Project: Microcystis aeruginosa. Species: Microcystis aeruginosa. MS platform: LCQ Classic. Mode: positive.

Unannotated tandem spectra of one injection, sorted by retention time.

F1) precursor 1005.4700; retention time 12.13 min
580.181|3; 699.159|3; 724.248|6; 727.302|18; 745.282|13
756.111|4; 807.278|6; 844.298|13; 870.248|8; 888.197|100
906.174|19; 961.309|13; 987.328|57; 988.299|14

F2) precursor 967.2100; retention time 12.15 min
404.010|3; 404.873|2; 444.817|4; 445.876|3; 521.849|2
567.093|3; 684.992|3; 749.214|11; 750.155|51; 767.182|23
768.092|100; 849.066|5; 948.088|2; 965.400|2

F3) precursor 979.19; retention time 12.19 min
373.155|10; 458.827|8; 520.571|7; 688.048|11; 763.038|84
780.487|7; 781.157|100; 782.154|12; 799.004|11; 862.326|17
880.084|14; 961.060|8; 962.183|12; 963.209|12

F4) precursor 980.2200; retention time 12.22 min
403.759|10; 692.227|26; 719.144|11; 720.195|27; 763.354|17
764.160|76; 781.245|40; 782.038|100; 819.218|13; 863.166|15
881.042|28; 951.995|10; 960.894|10; 963.230|14

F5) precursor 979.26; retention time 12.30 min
355.146|19; 570.889|24; 619.902|26; 682.223|24; 691.145|58
719.009|42; 763.284|36; 781.160|100; 834.128|23; 862.074|21
880.030|30; 917.121|19; 961.105|31; 963.230|36

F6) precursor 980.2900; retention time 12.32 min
403.920|9; 572.935|5; 581.962|4; 664.701|3; 720.470|6
763.087|9; 764.246|68; 781.180|37; 781.957|100; 848.608|5
863.304|4; 880.432|7; 927.096|7; 962.457|3

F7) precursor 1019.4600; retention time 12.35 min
738.228|8; 741.270|14; 759.225|17; 821.310|4; 858.314|12
884.305|3; 885.186|3; 888.136|9; 902.222|100; 920.262|17
975.317|9; 991.380|3; 1001.281|57; 1002.365|16

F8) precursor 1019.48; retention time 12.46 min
726.816|4; 741.050|21; 759.161|16; 814.003|4; 858.182|13
884.066|5; 888.383|7; 902.205|100; 920.176|18; 974.602|4
975.359|14; 991.100|4; 1001.322|51; 1002.411|17

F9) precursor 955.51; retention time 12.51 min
674.311|5; 677.302|21; 695.297|15; 706.268|5; 794.372|14
795.356|6; 820.252|6; 838.253|100; 839.248|42; 856.212|27
857.269|6; 937.377|61; 938.348|42; 939.319|7

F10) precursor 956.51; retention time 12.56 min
677.243|16; 678.297|7; 695.335|13; 696.301|7; 794.236|10
838.297|100; 839.316|87; 840.286|19; 856.244|18; 857.226|12
911.371|8; 937.346|82; 938.386|74; 939.388|26

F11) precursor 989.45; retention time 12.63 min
683.250|3; 708.343|9; 711.316|20; 729.237|14; 740.188|4
791.370|4; 828.274|15; 854.246|4; 855.307|2; 872.220|100
890.207|17; 945.289|11; 971.290|58; 972.308|14

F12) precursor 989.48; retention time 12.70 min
451.218|5; 581.243|5; 655.901|4; 707.922|4; 711.128|11
729.241|9; 791.221|11; 828.315|10; 854.264|6; 871.428|6
872.214|100; 890.197|14; 971.309|62; 972.288|24
